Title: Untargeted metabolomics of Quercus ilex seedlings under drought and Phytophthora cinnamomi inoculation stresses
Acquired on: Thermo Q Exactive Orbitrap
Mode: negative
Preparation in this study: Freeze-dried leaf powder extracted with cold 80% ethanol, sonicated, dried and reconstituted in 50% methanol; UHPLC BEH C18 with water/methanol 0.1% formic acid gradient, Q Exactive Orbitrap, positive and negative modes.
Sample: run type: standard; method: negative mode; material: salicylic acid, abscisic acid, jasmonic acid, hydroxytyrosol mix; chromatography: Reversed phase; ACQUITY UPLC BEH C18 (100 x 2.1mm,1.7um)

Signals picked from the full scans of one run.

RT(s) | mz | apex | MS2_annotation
40 | 112.9853 | 2.3e9 |
40 | 411.8926 | 3.6e6 |
40 | 180.9727 | 2.1e6 |
40 | 152.9779 | 1.9e6 |
40 | 113.5530 | 1.7e6 |
40 | 275.9179 | 1.6e6 |
40 | 112.4220 | 1.5e6 |
40 | 212.9104 | 1.2e6 |
41 | 226.9782 | 2.1e8 |
41 | 248.9600 | 3.8e7 |
41 | 210.9621 | 1.9e7 |
41 | 384.9345 | 3.4e6 |
41 | 382.9392 | 2.8e6 |
41 | 158.9907 | 1.4e6 |
41 | 439.8875 | 1.4e6 |
41 | 154.9734 | 1.3e6 |
41 | 343.9049 | 1.3e6 |
41 | 377.8661 | 1.3e6 |
42 | 232.9440 | 2.8e6 |
42 | 113.5557 | 2.4e6 |
42 | 113.5548 | 3.6e6 |
42 | 112.4203 | 3.2e6 |
42 | 112.4189 | 2.4e6 |
44 | 89.0243 | 1.4e6 |
45 | 91.0035 | 8.1e6 |
46 | 78.9589 | 5.0e6 |
46 | 198.9361 | 4.0e6 |
51 | 112.9896 | 2.2e6 |
53 | 267.9339 | 1.1e6 |
55 | 96.9601 | 2.6e6 |
60 | 112.9854 | 3.4e8 |
62 | 96.9694 | 6.9e7 |
62 | 113.9886 | 7.6e6 |
62 | 78.9589 | 5.3e6 |
62 | 142.9748 | 2.3e6 |
63 | 91.0035 | 8.1e6 |
63 | 112.9894 | 2.1e6 |
63 | 154.9280 | 1.6e6 |
64 | 96.9600 | 2.7e6 |
67 | 96.9602 | 2.3e6 |
68 | 113.9886 | 7.2e6 |
69 | 96.9695 | 6.3e7 |
69 | 169.0503 | 3.8e6 | C8H9O4-
70 | 167.0347 | 4.0e6 | C8H7O4-
71 | 113.9886 | 7.3e6 |
78 | 91.0035 | 8.7e6 |
78 | 142.9748 | 2.4e6 |
80 | 78.9589 | 5.2e6 |
80 | 96.9600 | 2.6e6 |
80 | 89.0243 | 1.1e6 | C3H5O3-
81 | 112.9854 | 3.4e8 |
81 | 164.9567 | 9.0e6 |
82 | 96.9694 | 6.9e7 |
86 | 189.0402 | 1.3e6 | C7H9O6-
87 | 112.9854 | 3.1e8 |
88 | 96.9694 | 6.7e7 |
91 | 78.9589 | 5.4e6 |
91 | 112.9896 | 2.1e6 |
92 | 78.9588 | 4.6e6 |
96 | 112.9854 | 2.9e8 |
96 | 96.9694 | 6.6e7 |
97 | 89.0243 | 1.1e6 |
102 | 113.9886 | 6.4e6 |
102 | 78.9589 | 5.1e6 |
108 | 96.9600 | 2.5e6 |
110 | 96.9694 | 6.8e7 |
110 | 113.9886 | 6.9e6 |
111 | 78.9589 | 4.9e6 |
114 | 112.9854 | 2.9e8 |
115 | 96.9601 | 2.2e6 |
118 | 112.9878 | 6.2e6 |
118 | 112.9891 | 4.9e6 |
118 | 112.9900 | 2.6e6 |
118 | 112.9912 | 1.2e6 |
120 | 96.9600 | 2.3e6 |
121 | 112.9819 | 2.5e6 |
123 | 91.0035 | 8.6e6 |
123 | 113.9886 | 6.4e6 |
123 | 96.9694 | 6.4e7 |
123 | 78.9589 | 4.7e6 |
130 | 96.9601 | 2.3e6 |
133 | 112.9854 | 2.7e8 |
133 | 78.9589 | 4.8e6 |
135 | 91.0036 | 7.8e6 |
137 | 142.9748 | 2.2e6 |
137 | 112.9854 | 2.9e8 |
137 | 96.9600 | 2.2e6 |
141 | 96.9694 | 6.3e7 |
141 | 78.9589 | 4.9e6 |
144 | 112.9854 | 3.1e8 |
144 | 96.9694 | 6.8e7 |
149 | 96.9600 | 2.0e6 |
150 | 113.9886 | 6.5e6 |
150 | 89.0243 | 1.1e6 |
152 | 96.9694 | 5.8e7 |
157 | 96.9600 | 2.0e6 |
157 | 112.9854 | 3.5e8 |
157 | 164.9567 | 8.3e6 |
158 | 78.9589 | 4.8e6 |
159 | 235.9258 | 8.2e6 |
160 | 96.9600 | 1.6e6 |
161 | 91.0035 | 8.1e6 |
165 | 112.9854 | 3.4e8 |
165 | 78.9589 | 4.3e6 |
171 | 113.9886 | 7.4e6 |
172 | 164.9567 | 9.1e6 |
176 | 112.9854 | 3.3e8 |
177 | 96.9694 | 5.3e7 |
177 | 91.0036 | 5.5e6 |
177 | 146.9383 | 1.1e6 |
177 | 78.9589 | 4.3e6 |
180 | 96.9694 | 5.1e7 |
181 | 112.9895 | 2.3e6 |
185 | 123.0449 | 4.4e6 |
185 | 297.9775 | 1.6e6 |
185 | 189.0321 | 1.3e6 |
186 | 153.0555 | 7.8e7 |
186 | 112.9897 | 2.2e6 |
186 | 132.8676 | 1.5e6 |
188 | 112.9854 | 3.3e8 |
188 | 96.9600 | 1.4e6 |
190 | 96.9694 | 5.4e7 |
193 | 151.0398 | 1.5e6 | C8H7O3-
194 | 96.9602 | 1.3e6 |
195 | 100.9334 | 1.2e6 |
196 | 96.9694 | 5.5e7 |
198 | 96.9695 | 5.4e7 |
198 | 78.9589 | 4.2e6 |
199 | 78.9590 | 3.8e6 |
203 | 112.9854 | 3.2e8 |
203 | 167.0347 | 1.4e6 | C8H7O4-
204 | 96.9600 | 1.3e6 |
205 | 91.0036 | 6.0e6 |
206 | 113.9886 | 7.0e6 |
209 | 112.9894 | 2.5e6 |
214 | 78.9589 | 3.8e6 |
215 | 112.9820 | 3.6e6 |
216 | 113.9886 | 7.9e6 |
219 | 112.9854 | 3.5e8 |
219 | 154.9280 | 1.7e6 |
220 | 96.9694 | 4.8e7 |
220 | 174.9558 | 3.7e6 |
220 | 100.9334 | 1.6e6 |
224 | 112.9854 | 3.5e8 |
224 | 100.9334 | 1.6e6 |
234 | 78.9589 | 3.5e6 |
237 | 112.9854 | 3.4e8 |
237 | 259.1183 | 1.5e6 |
237 | 78.9589 | 3.7e6 |
240 | 100.9334 | 1.9e6 |
244 | 112.9854 | 3.5e8 |
244 | 96.9694 | 4.7e7 |
247 | 100.9334 | 1.9e6 |
250 | 112.9854 | 3.4e8 |
250 | 96.9695 | 4.2e7 |
250 | 100.9334 | 2.1e6 |
252 | 78.9589 | 3.3e6 |
254 | 110.9757 | 1.2e6 |
254 | 100.9334 | 2.2e6 |
257 | 113.9886 | 7.8e6 |
257 | 100.9334 | 2.3e6 |
257 | 112.9895 | 2.2e6 |
259 | 78.9590 | 2.9e6 |
260 | 112.9854 | 3.5e8 |
261 | 96.9695 | 4.1e7 |
261 | 164.9567 | 1.1e7 |
261 | 78.9589 | 3.3e6 |
261 | 100.9334 | 2.4e6 |
262 | 174.9558 | 5.1e6 |
262 | 110.9757 | 1.4e6 |
268 | 112.9854 | 3.3e8 |
269 | 195.0296 | 2.3e6 |
271 | 78.9589 | 3.2e6 |
271 | 112.9895 | 2.2e6 |
271 | 137.0241 | 1.1e6 | C7H5O3-
272 | 110.9757 | 1.5e6 |
273 | 100.9334 | 2.6e6 |
275 | 137.0241 | 1.3e6 | C7H5O3-
278 | 164.9567 | 1.1e7 |
280 | 112.9854 | 3.4e8 |
282 | 110.9757 | 1.7e6 |
283 | 243.1233 | 1.6e6 |
284 | 78.9589 | 3.0e6 |
284 | 345.1337 | 1.4e6 | C19H21O6-
286 | 100.9334 | 2.8e6 |
288 | 131.0711 | 1.3e6 |
288 | 223.0973 | 1.2e6 |
292 | 100.9334 | 3.0e6 |
293 | 112.9854 | 3.5e8 |
293 | 96.9695 | 3.9e7 |
294 | 137.0241 | 2.1e6 | C7H5O3-
296 | 78.9589 | 3.2e6 |
297 | 113.9886 | 7.5e6 |
302 | 174.9558 | 6.2e6 |
303 | 345.1337 | 4.7e6 |
303 | 110.9757 | 1.8e6 |
305 | 225.1130 | 1.4e7 | C12H17O4-
305 | 293.1004 | 1.5e6 | C13H18NaO6-
306 | 112.9854 | 3.4e8 |
306 | 174.9558 | 6.2e6 |
306 | 110.9757 | 1.9e6 |
309 | 91.0035 | 6.7e6 |
310 | 112.9854 | 3.3e8 |
310 | 100.9334 | 3.6e6 |
312 | 112.9854 | 3.3e8 |
315 | 112.9854 | 3.6e8 |
315 | 96.9694 | 3.6e7 |
319 | 78.9589 | 2.9e6 |
320 | 113.9886 | 8.1e6 |
323 | 112.9854 | 3.5e8 |
323 | 110.9757 | 2.0e6 |
326 | 345.1340 | 8.9e7 | C19H21O6-
326 | 391.1395 | 1.6e7 | C20H23O8-
326 | 459.1269 | 1.3e7 |
326 | 413.1213 | 1.1e7 | C20H22NaO8-
326 | 443.1108 | 8.4e6 | C19H24O10P-
326 | 481.1086 | 3.6e6 |
326 | 691.2749 | 2.7e6 | C38H43O12-
326 | 465.0926 | 2.7e6 | C19H23NaO10P-
326 | 381.1105 | 2.2e6 |
326 | 384.9347 | 1.9e6 |
330 | 91.0036 | 7.0e6 |
330 | 100.9334 | 4.2e6 |
331 | 112.9854 | 3.4e8 |
331 | 174.9558 | 7.1e6 |
331 | 130.9439 | 2.0e6 |
335 | 347.1494 | 5.6e6 |
335 | 393.1550 | 1.3e6 |
337 | 112.9854 | 3.5e8 |
337 | 164.9567 | 1.2e7 |
337 | 174.9558 | 7.5e6 |
337 | 110.9757 | 2.3e6 |
340 | 113.9886 | 7.7e6 |
342 | 112.9896 | 2.1e6 |
344 | 91.0035 | 6.7e6 |
349 | 100.9334 | 5.2e6 |
350 | 112.9893 | 2.4e6 |
352 | 96.9695 | 3.1e7 |
352 | 130.9439 | 2.4e6 |
353 | 110.9757 | 2.4e6 |
356 | 137.0241 | 3.4e8 |
356 | 297.0376 | 2.8e7 |
356 | 272.9990 | 1.7e7 |
356 | 205.0115 | 1.2e7 | C8H6NaO5-
356 | 256.9829 | 5.6e6 |
356 | 93.0343 | 4.5e6 |
356 | 219.9465 | 3.2e6 |
356 | 235.0009 | 3.2e6 |
356 | 281.9464 | 3.0e6 |
356 | 222.0016 | 1.8e6 |
356 | 236.9491 | 1.4e6 |
356 | 194.9827 | 1.4e6 |
356 | 324.9701 | 1.4e6 |
356 | 266.9819 | 1.2e6 |
358 | 112.9854 | 3.7e8 |
358 | 78.9589 | 2.6e6 |
358 | 110.9756 | 2.3e6 |
362 | 100.9334 | 5.9e6 |
362 | 110.9757 | 2.5e6 |
363 | 112.9854 | 3.5e8 |
363 | 130.9439 | 2.7e6 |
366 | 100.9334 | 6.3e6 |
366 | 130.9439 | 2.8e6 |
367 | 112.9854 | 3.4e8 |
368 | 174.9558 | 8.3e6 |
373 | 113.9886 | 8.0e6 |
374 | 78.9589 | 2.5e6 |
379 | 112.9854 | 3.8e8 |
379 | 110.9757 | 2.9e6 |
379 | 263.1284 | 2.3e6 |
380 | 78.9589 | 2.5e6 |
382 | 96.9695 | 3.2e7 |
383 | 100.9334 | 7.0e6 |
385 | 91.0035 | 6.8e6 |
385 | 78.9589 | 2.6e6 |
386 | 130.9439 | 3.2e6 |
386 | 187.0973 | 3.1e6 |
388 | 112.9816 | 3.1e6 |
388 | 112.9895 | 2.5e6 |
390 | 197.9629 | 1.6e6 |
391 | 174.9558 | 9.1e6 |
392 | 100.9334 | 7.2e6 |
394 | 112.9854 | 3.6e8 |
394 | 78.9589 | 2.4e6 |
396 | 115.9204 | 1.6e6 |
396 | 144.9232 | 1.7e6 |
400 | 96.9694 | 2.8e7 |
401 | 263.1286 | 2.2e8 |
401 | 331.1159 | 2.7e7 |
401 | 153.0919 | 2.2e7 |
401 | 361.1053 | 1.0e7 |
401 | 527.2641 | 9.3e6 |
401 | 309.1339 | 8.1e6 |
401 | 399.1030 | 7.6e6 |
401 | 219.1387 | 6.9e6 |
401 | 384.9346 | 4.6e6 |
401 | 383.0871 | 4.4e6 |
401 | 377.1210 | 4.0e6 |
401 | 549.2461 | 3.3e6 |
401 | 363.0535 | 2.9e6 |
401 | 152.0840 | 2.7e6 |
401 | 299.1050 | 2.4e6 |
401 | 249.9634 | 2.4e6 |
401 | 151.0762 | 2.2e6 |
401 | 166.9934 | 2.2e6 |
401 | 154.9734 | 1.8e6 |
401 | 393.0862 | 1.7e6 |
401 | 321.0869 | 1.6e6 |
401 | 467.0904 | 1.5e6 |
401 | 408.0505 | 1.5e6 |
401 | 451.0746 | 1.2e6 |
401 | 201.1283 | 1.2e6 |
401 | 535.0778 | 1.2e6 |
401 | 136.0526 | 1.2e6 |
401 | 122.0370 | 1.1e6 |
402 | 112.9896 | 2.5e6 |
404 | 100.9334 | 8.1e6 |
404 | 130.9439 | 4.2e6 |
407 | 113.9886 | 7.8e6 |
409 | 96.9694 | 2.8e7 |
409 | 215.0096 | 4.3e6 | C10H3N2O4-
409 | 112.9818 | 3.6e6 |
410 | 112.9813 | 3.0e6 |
411 | 144.9232 | 1.8e6 |
413 | 112.9854 | 3.6e8 |
413 | 130.9439 | 3.9e6 |
413 | 110.9757 | 3.2e6 |
414 | 221.9465 | 4.5e6 |
416 | 78.9590 | 2.1e6 |
418 | 112.9854 | 3.6e8 |
419 | 100.9334 | 8.9e6 |
422 | 96.9695 | 2.6e7 |
424 | 112.9818 | 3.5e6 |
426 | 130.9439 | 4.5e6 |
426 | 112.9854 | 3.6e8 |
426 | 144.9233 | 1.9e6 |
426 | 239.0921 | 1.4e6 | C12H15O5-
428 | 144.9231 | 2.0e6 |
431 | 112.9854 | 3.7e8 |
431 | 102.9567 | 1.6e6 |
434 | 96.9695 | 2.6e7 |
434 | 115.9204 | 2.0e6 |
436 | 209.1181 | 6.2e7 |
436 | 277.1053 | 1.0e7 | C13H18NaO5-
436 | 130.9439 | 4.7e6 |
436 | 345.0925 | 2.8e6 |
440 | 78.9589 | 2.1e6 |
441 | 112.9854 | 3.7e8 |
441 | 91.0035 | 6.0e6 |
441 | 144.9232 | 2.1e6 |
443 | 96.9695 | 2.5e7 |
443 | 113.9886 | 8.2e6 |
443 | 130.9439 | 4.7e6 |
443 | 78.9589 | 2.0e6 |
448 | 78.9589 | 2.1e6 |
450 | 100.9334 | 1.1e7 |
450 | 130.9439 | 5.0e6 |
453 | 112.9854 | 3.7e8 |
453 | 96.9695 | 2.5e7 |
453 | 144.9232 | 2.3e6 |
453 | 117.9285 | 2.1e6 |
456 | 113.9886 | 8.3e6 |
457 | 78.9589 | 2.1e6 |
463 | 112.9854 | 3.7e8 |
464 | 101.9338 | 1.5e6 |
465 | 130.9439 | 5.8e6 |
465 | 96.9695 | 2.4e7 |
467 | 112.9854 | 3.6e8 |
467 | 78.9589 | 2.0e6 |
469 | 78.9589 | 1.9e6 |
469 | 211.1337 | 1.8e6 |
471 | 130.9439 | 5.7e6 |
472 | 112.9854 | 3.7e8 |
476 | 112.9854 | 3.8e8 |
479 | 130.9439 | 6.4e6 |
479 | 91.0035 | 5.5e6 |
480 | 305.0814 | 1.2e6 | C19H13O4-
482 | 112.9896 | 2.6e6 |
484 | 112.9813 | 3.0e6 |
484 | 242.1758 | 1.4e6 |
486 | 112.9854 | 3.7e8 |
486 | 91.0035 | 5.3e6 |
487 | 100.9334 | 1.3e7 |
488 | 113.9886 | 8.2e6 |
489 | 110.9757 | 4.4e6 |
492 | 144.9232 | 2.7e6 |
494 | 130.9439 | 6.6e6 |
495 | 100.9335 | 1.3e7 |
496 | 101.9336 | 2.0e6 |
498 | 113.9886 | 8.3e6 |
498 | 91.0035 | 6.0e6 |
498 | 112.9813 | 3.0e6 |
500 | 96.9695 | 2.3e7 |
500 | 78.9589 | 1.9e6 |
505 | 112.9854 | 3.8e8 |
506 | 100.9335 | 1.4e7 |
506 | 130.9439 | 7.2e6 |
508 | 96.9695 | 2.1e7 |
508 | 78.9589 | 1.9e6 |
510 | 91.0035 | 5.8e6 |
